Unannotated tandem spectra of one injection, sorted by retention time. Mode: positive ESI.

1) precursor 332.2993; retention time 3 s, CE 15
332.299 100
240.245 51
91.046 23
241.250 8
92.048 1

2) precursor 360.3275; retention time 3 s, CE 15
360.328 100
268.274 53
91.046 21
269.276 9
269.281 4
350.840 2
201.090 2
224.071 1
177.027 1
238.923 1
341.990 1
357.070 1

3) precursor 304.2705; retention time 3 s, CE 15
304.270 100
91.046 58
212.216 53
213.220 12
222.914 4
250.941 3
213.226 3
265.802 3
135.103 2
72.073 2
93.056 2
287.224 2
108.004 2
291.800 2
188.104 1
191.957 1
107.037 1

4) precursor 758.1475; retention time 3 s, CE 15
281.023 100
340.984 52
207.012 29
355.035 28
758.146 22
326.932 14
342.978 14
503.058 14
282.024 13
341.988 13
429.044 12
415.000 11
221.066 11
147.051 10
73.039 9
430.042 9
429.054 9
414.988 7
266.970 7
356.035 6
504.066 6
299.032 5

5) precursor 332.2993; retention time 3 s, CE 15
332.299 100
240.246 49
91.046 19
241.249 10
92.049 1

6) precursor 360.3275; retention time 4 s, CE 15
360.327 100
268.273 34
91.046 16
269.277 10
270.280 1
268.840 1
145.090 1
268.828 1

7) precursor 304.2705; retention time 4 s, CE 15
304.270 100
212.216 57
91.045 43
213.222 15
289.128 4
57.065 3
97.092 2
194.097 2
200.049 2
92.046 2
138.087 2
67.047 2
106.057 2
163.082 2
184.812 1
230.221 1
77.068 1
174.046 1
116.916 1
292.698 1

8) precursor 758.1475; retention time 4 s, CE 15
281.023 100
340.984 57
221.062 43
414.996 28
147.052 26
355.033 23
429.047 21
282.022 21
758.140 16
207.013 16
283.019 15
326.934 14
341.985 13
758.154 12
505.053 12
503.061 10
266.971 9
222.061 9
504.057 8
73.040 8
356.037 7
431.043 7

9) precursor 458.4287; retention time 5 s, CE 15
458.425 100
366.376 74
212.215 25
367.374 15
204.897 6
91.046 5
366.741 5
425.151 5
276.739 5
371.022 4
110.048 4
319.818 4
408.010 4
347.915 3
298.079 3
445.715 3
102.905 3
150.196 3
135.068 3
439.313 3
324.208 3
368.385 3

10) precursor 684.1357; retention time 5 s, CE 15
340.987 100
340.980 88
429.045 75
341.986 69
430.047 60
355.035 48
221.062 47
207.013 41
684.145 40
281.027 28
342.981 28
429.055 27
324.954 26
356.037 20
266.973 19
147.050 19
73.039 17
147.054 16
431.051 15
282.020 14
266.967 10
431.036 10

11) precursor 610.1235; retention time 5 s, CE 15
355.035 100
221.061 55
281.022 48
238.948 43
266.969 40
356.036 39
266.976 38
400.943 31
73.041 26
267.974 24
283.022 23
147.051 22
401.945 16
266.964 14
610.123 14
221.067 13
398.954 11
270.970 9
268.966 9
217.911 8
207.011 8
359.035 7

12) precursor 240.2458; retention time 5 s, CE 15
240.244 100
121.052 9
159.078 7
135.068 4
92.048 4
116.919 4
196.064 4
91.045 4
140.954 3

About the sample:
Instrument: Waters SYNAPT G2-S
